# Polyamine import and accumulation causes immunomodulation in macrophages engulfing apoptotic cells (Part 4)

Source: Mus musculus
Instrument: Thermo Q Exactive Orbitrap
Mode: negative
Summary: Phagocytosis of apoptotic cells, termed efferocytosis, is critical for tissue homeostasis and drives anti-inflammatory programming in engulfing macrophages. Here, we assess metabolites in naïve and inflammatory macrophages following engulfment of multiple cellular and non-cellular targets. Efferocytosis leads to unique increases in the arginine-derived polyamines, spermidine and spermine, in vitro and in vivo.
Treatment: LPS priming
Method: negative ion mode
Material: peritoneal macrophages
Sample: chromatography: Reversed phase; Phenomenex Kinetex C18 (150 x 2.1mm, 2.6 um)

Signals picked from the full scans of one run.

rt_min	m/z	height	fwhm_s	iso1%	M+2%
0.64	268.942	2.4e5	2	-	-
0.64	200.954	2.2e5	2	-	-
0.64	99.007	1.9e5	1	-	-
0.64	226.056	1.9e5	1	-	-
0.65	179.055	1.8e7	2	6	1
0.65	161.044	3.1e6	1	7	-
0.65	119.034	3.1e6	2	4	2
0.65	71.012	2.9e6	2	3	3
0.65	225.061	2.8e6	2	7	-
0.65	239.077	2.7e6	2	10	-
0.65	143.034	2.4e6	1	6	-
0.65	359.119	1.1e6	1	13	-
0.65	321.080	9.3e5	1	-	-
0.65	131.034	8.2e5	2	-	-
0.65	85.028	5.2e5	3	-	-
0.65	149.044	5.0e5	2	-	-
0.65	181.071	4.8e5	1	-	-
0.65	277.033	3.9e5	2	-	-
0.65	261.059	3.2e5	1	-	-
0.65	82.953	3.0e5	3	-	-
0.65	137.034	2.3e5	3	-	-
0.65	95.012	2.2e5	1	-	-
0.65	307.064	2.2e5	3	-	-
0.66	115.919	2.0e5	3	-	-
0.68	127.000	2.0e7	17	3	-
0.68	99.005	3.7e6	6	2	1
0.68	373.010	2.6e6	14	10	2
0.68	75.007	9.4e5	4	-	-
0.68	127.995	8.3e5	9	-	-
0.68	84.989	6.8e5	5	-	-
0.68	166.993	6.4e5	5	-	-
0.68	248.996	5.7e5	5	7	-
0.68	246.981	5.1e5	4	-	-
0.68	413.003	4.5e5	5	11	-
0.68	72.008	4.5e5	12	-	-
0.68	396.971	2.5e5	4	-	-
0.68	141.015	6.9e7	4	5	1
0.68	223.019	6.7e6	15	6	-
0.68	387.026	4.1e6	13	11	3
0.68	291.007	3.5e6	15	8	2
